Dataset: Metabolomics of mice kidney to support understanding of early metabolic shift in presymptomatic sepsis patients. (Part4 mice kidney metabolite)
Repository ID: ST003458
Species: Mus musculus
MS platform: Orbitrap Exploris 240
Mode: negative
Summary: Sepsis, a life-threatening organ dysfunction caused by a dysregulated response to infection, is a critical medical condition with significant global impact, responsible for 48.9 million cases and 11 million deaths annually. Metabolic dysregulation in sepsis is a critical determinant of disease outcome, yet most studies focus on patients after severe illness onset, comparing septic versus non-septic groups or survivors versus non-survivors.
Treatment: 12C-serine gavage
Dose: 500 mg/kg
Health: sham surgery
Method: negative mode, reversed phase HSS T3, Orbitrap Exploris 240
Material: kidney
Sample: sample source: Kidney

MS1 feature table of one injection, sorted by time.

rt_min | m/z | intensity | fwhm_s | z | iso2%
4.68 | 296.917 | 1.2e5 | 3 | - | -
4.68 | 349.958 | 9.7e4 | 5 | - | -
4.68 | 435.985 | 8.6e4 | 3 | - | -
4.68 | 403.068 | 8.4e4 | 2 | - | -
4.68 | 259.094 | 8.2e4 | 3 | - | -
4.68 | 252.908 | 6.1e4 | 3 | - | -
4.69 | 652.343 | 1.7e5 | 3 | 1 | -
4.69 | 159.030 | 1.5e5 | 5 | - | -
4.69 | 339.929 | 7.2e4 | 4 | - | -
4.69 | 284.903 | 6.3e4 | 4 | - | -
4.69 | 83.014 | 6.0e4 | 4 | - | -
4.70 | 188.002 | 6.2e4 | 3 | - | -
4.70 | 294.931 | 5.8e4 | 4 | - | -
4.71 | 237.934 | 1.4e5 | 3 | 1 | 31
4.71 | 227.905 | 1.3e5 | 3 | - | -
4.71 | 247.962 | 1.0e5 | 3 | - | -
4.71 | 316.115 | 5.8e4 | 4 | - | -
4.72 | 229.874 | 2.9e5 | 26 | - | -
4.72 | 219.845 | 2.6e5 | 25 | - | -
4.72 | 258.182 | 2.2e5 | 3 | - | -
4.72 | 157.872 | 1.7e5 | 26 | - | -
4.72 | 239.903 | 1.6e5 | 37 | - | -
4.72 | 163.847 | 1.5e5 | 19 | - | -
4.72 | 256.955 | 1.3e5 | 34 | - | -
4.72 | 170.833 | 1.1e5 | 26 | - | -
4.72 | 231.871 | 1.0e5 | 25 | - | -
4.72 | 229.902 | 9.8e4 | 3 | - | -
4.72 | 182.897 | 8.2e4 | 25 | - | -
4.74 | 132.868 | 3.8e5 | 28 | - | -
4.74 | 207.837 | 3.6e5 | 20 | - | -
4.74 | 155.874 | 2.6e5 | 26 | - | -
4.74 | 126.881 | 2.4e5 | 12 | - | -
4.74 | 336.859 | 2.2e5 | 28 | 1 | -
4.74 | 180.900 | 2.2e5 | 26 | - | -
4.74 | 170.871 | 2.1e5 | 25 | - | -
4.74 | 221.842 | 1.7e5 | 25 | - | -
4.74 | 172.868 | 1.5e5 | 26 | - | -
4.74 | 201.088 | 1.1e5 | 4 | - | -
4.74 | 136.863 | 1.1e5 | 28 | - | -
4.74 | 134.988 | 9.8e4 | 37 | - | -
4.74 | 326.830 | 9.7e4 | 25 | - | -
4.74 | 161.046 | 9.1e4 | 4 | - | -
4.74 | 138.907 | 7.4e4 | 26 | - | -
4.74 | 275.880 | 5.6e4 | 26 | - | -
4.74 | 210.950 | 5.1e4 | 16 | - | -
4.75 | 187.861 | 1.6e5 | 11 | - | -
4.75 | 193.877 | 6.5e4 | 10 | - | -
4.75 | 204.981 | 5.5e4 | 3 | - | -
4.76 | 356.000 | 4.3e5 | 3 | - | -
4.76 | 366.029 | 2.9e5 | 3 | - | -
4.76 | 376.057 | 2.6e5 | 3 | - | -
4.76 | 357.997 | 2.4e5 | 3 | - | -
4.76 | 187.109 | 1.8e5 | 3 | - | -
4.76 | 128.878 | 1.7e5 | 12 | - | -
4.76 | 238.858 | 1.1e5 | 12 | - | -
4.76 | 249.091 | 9.6e4 | 3 | - | -
4.76 | 331.060 | 9.3e4 | 3 | - | -
4.76 | 368.025 | 9.0e4 | 3 | - | -
4.76 | 333.060 | 5.6e4 | 3 | - | -
4.77 | 292.167 | 2.6e5 | 3 | 1 | -
4.77 | 269.126 | 2.4e5 | 3 | - | -
4.77 | 164.836 | 1.8e5 | 9 | - | -
4.77 | 183.848 | 1.7e5 | 11 | - | -
4.77 | 373.173 | 1.2e5 | 3 | - | -
4.77 | 197.890 | 7.0e4 | 25 | - | -
4.77 | 240.855 | 6.9e4 | 23 | - | -
4.78 | 134.865 | 2.8e5 | 28 | - | -
4.78 | 248.887 | 8.0e4 | 25 | - | -
4.78 | 168.836 | 7.0e4 | 26 | - | -
4.78 | 316.152 | 6.5e4 | 4 | - | -
4.78 | 265.119 | 6.4e4 | 3 | - | -
4.79 | 257.819 | 9.2e4 | 26 | - | -
4.79 | 265.851 | 5.9e4 | 22 | - | -
4.80 | 255.822 | 9.6e4 | 25 | - | -
4.80 | 301.131 | 8.6e4 | 3 | - | -
4.82 | 129.936 | 2.0e5 | 14 | - | -
4.82 | 461.909 | 1.3e5 | 3 | - | -
4.82 | 274.141 | 1.1e5 | 4 | - | -
4.82 | 463.906 | 6.9e4 | 3 | - | -
4.82 | 357.225 | 6.7e4 | 3 | - | -
4.83 | 205.840 | 3.7e5 | 21 | - | -
4.83 | 100.934 | 2.8e5 | 6 | - | -
4.83 | 197.902 | 2.7e5 | 24 | - | -
4.83 | 209.834 | 1.2e5 | 21 | - | -
4.83 | 197.808 | 1.1e5 | 20 | - | -
4.83 | 238.875 | 1.0e5 | 15 | - | -
4.83 | 148.879 | 8.9e4 | 16 | - | -
4.83 | 293.885 | 8.8e4 | 15 | - | -
4.83 | 173.926 | 7.9e4 | 14 | - | -
4.83 | 91.912 | 6.6e4 | 25 | - | -
4.83 | 317.099 | 6.2e4 | 3 | - | -
4.83 | 85.947 | 5.9e4 | 9 | - | -
4.83 | 213.873 | 5.8e4 | 22 | - | -
4.83 | 331.163 | 5.2e4 | 2 | - | -
4.83 | 119.908 | 5.2e4 | 4 | - | -
4.84 | 286.188 | 1.4e5 | 4 | - | -
4.84 | 123.878 | 6.3e4 | 20 | - | -
4.85 | 187.873 | 8.9e4 | 22 | - | -
4.85 | 265.890 | 5.6e4 | 13 | - | -
4.86 | 309.109 | 2.1e5 | 3 | - | -
4.86 | 161.850 | 1.4e5 | 20 | - | -
4.86 | 357.250 | 8.8e4 | 3 | - | -
4.86 | 189.870 | 6.4e4 | 24 | - | -
4.87 | 277.086 | 1.0e5 | 4 | - | -
4.89 | 304.151 | 2.8e5 | 3 | - | -
4.89 | 258.146 | 7.9e4 | 3 | - | -
4.89 | 153.900 | 6.4e4 | 25 | - | -
4.89 | 343.198 | 6.0e4 | 3 | - | -
4.90 | 376.066 | 1.3e5 | 3 | - | -
4.90 | 123.902 | 1.2e5 | 25 | - | -
4.90 | 279.944 | 8.6e4 | 3 | - | -
4.90 | 145.051 | 7.7e4 | 3 | - | -
4.90 | 269.915 | 7.2e4 | 3 | - | -
4.90 | 289.973 | 7.1e4 | 4 | - | -
4.90 | 315.168 | 6.5e4 | 3 | - | -
4.91 | 116.929 | 1.4e5 | 50 | - | -
4.91 | 219.863 | 1.1e5 | 20 | - | -
4.91 | 248.904 | 7.0e4 | 18 | - | -
4.92 | 162.042 | 1.4e5 | 2 | - | -
4.92 | 511.793 | 9.7e4 | 24 | - | -
4.92 | 433.188 | 8.4e4 | 3 | - | -
4.93 | 361.961 | 2.9e5 | 3 | - | -
4.93 | 341.060 | 2.7e5 | 3 | - | -
4.93 | 371.990 | 2.7e5 | 3 | - | -
4.93 | 351.932 | 2.2e5 | 3 | - | -
4.93 | 227.067 | 1.9e5 | 2 | - | -
4.93 | 353.929 | 1.5e5 | 2 | - | -
4.93 | 263.044 | 1.1e5 | 2 | - | -
4.93 | 273.073 | 1.0e5 | 2 | - | -
4.93 | 119.036 | 6.3e4 | 2 | - | -
4.93 | 274.141 | 6.3e4 | 4 | - | -
4.94 | 307.856 | 1.2e5 | 37 | - | -
4.96 | 251.104 | 1.6e5 | 3 | - | -
4.96 | 302.136 | 6.7e4 | 3 | - | -
4.96 | 396.026 | 5.4e4 | 3 | - | -
4.97 | 387.189 | 1.0e5 | 3 | - | -
4.97 | 167.928 | 8.7e4 | 20 | - | -
4.97 | 656.715 | 5.9e4 | 13 | 1 | -
4.98 | 211.918 | 1.8e5 | 15 | - | -
4.98 | 177.957 | 1.2e5 | 24 | - | -
4.98 | 129.867 | 9.9e4 | 21 | - | -
4.98 | 195.811 | 9.7e4 | 21 | - | -
4.98 | 144.923 | 9.6e4 | 14 | - | -
4.98 | 303.913 | 8.0e4 | 17 | - | -
4.98 | 133.907 | 7.7e4 | 10 | - | -
4.98 | 228.846 | 7.0e4 | 16 | - | -
4.98 | 252.916 | 6.0e4 | 15 | - | -
4.98 | 283.856 | 5.9e4 | 15 | - | -
4.98 | 494.790 | 5.7e4 | 26 | - | -
4.98 | 201.889 | 5.1e4 | 15 | - | -
4.99 | 206.086 | 1.6e5 | 3 | - | -
4.99 | 476.093 | 6.4e4 | 2 | - | -
5.00 | 237.088 | 3.9e5 | 3 | - | -
5.00 | 383.114 | 3.1e5 | 3 | 1 | -
5.02 | 496.242 | 2.5e5 | 3 | - | -
5.02 | 136.910 | 2.2e5 | 26 | - | -
5.02 | 338.015 | 2.0e5 | 3 | - | -
5.02 | 300.041 | 1.2e5 | 3 | - | -
5.02 | 301.050 | 8.9e4 | 3 | - | -
5.02 | 291.021 | 7.3e4 | 3 | - | -
5.02 | 288.157 | 6.0e4 | 5 | - | -
5.02 | 414.035 | 5.9e4 | 3 | - | -
5.02 | 258.916 | 5.7e4 | 25 | - | -
5.02 | 92.920 | 5.3e4 | 26 | - | -
5.04 | 245.097 | 1.2e5 | 3 | - | -
5.04 | 630.827 | 5.5e4 | 3 | - | -
5.05 | 391.938 | 4.0e5 | 5 | 1 | -
5.05 | 411.996 | 3.3e5 | 5 | - | -
5.05 | 401.967 | 1.8e5 | 5 | - | -
5.05 | 383.043 | 7.5e4 | 3 | - | -
5.06 | 413.004 | 4.3e5 | 4 | 1 | 19
5.06 | 320.173 | 3.4e5 | 3 | 1 | -
5.06 | 571.131 | 3.0e5 | 3 | - | -
5.06 | 162.982 | 2.3e5 | 4 | - | -
5.06 | 589.073 | 2.1e5 | 3 | 1 | -
5.06 | 557.137 | 1.8e5 | 3 | - | -
5.06 | 135.032 | 1.7e5 | 3 | - | -
5.06 | 649.148 | 1.6e5 | 3 | - | -
5.06 | 335.061 | 1.5e5 | 3 | - | -
5.06 | 431.063 | 1.5e5 | 3 | - | -
5.06 | 326.057 | 1.3e5 | 3 | - | -
5.06 | 205.035 | 1.2e5 | 3 | - | -
5.06 | 188.941 | 1.1e5 | 5 | 1 | -
5.06 | 588.066 | 1.0e5 | 3 | - | -
5.06 | 573.129 | 9.7e4 | 3 | - | -
5.06 | 408.001 | 9.6e4 | 3 | - | -
5.06 | 366.998 | 8.4e4 | 3 | - | -
5.06 | 191.020 | 7.3e4 | 3 | - | -
5.06 | 185.947 | 6.7e4 | 5 | - | -
5.06 | 302.136 | 5.8e4 | 2 | - | -
5.06 | 143.952 | 5.6e4 | 5 | - | -
5.06 | 157.931 | 5.6e4 | 5 | - | -
5.06 | 397.031 | 5.2e4 | 3 | - | -
5.07 | 459.997 | 3.5e5 | 3 | 1 | 13
5.07 | 145.051 | 2.0e5 | 3 | - | -
5.07 | 485.944 | 2.0e5 | 3 | - | -
5.07 | 501.000 | 1.6e5 | 3 | - | -
5.07 | 682.071 | 1.5e5 | 3 | - | -
5.07 | 232.931 | 1.4e5 | 7 | 1 | -
5.07 | 428.059 | 1.1e5 | 3 | - | -
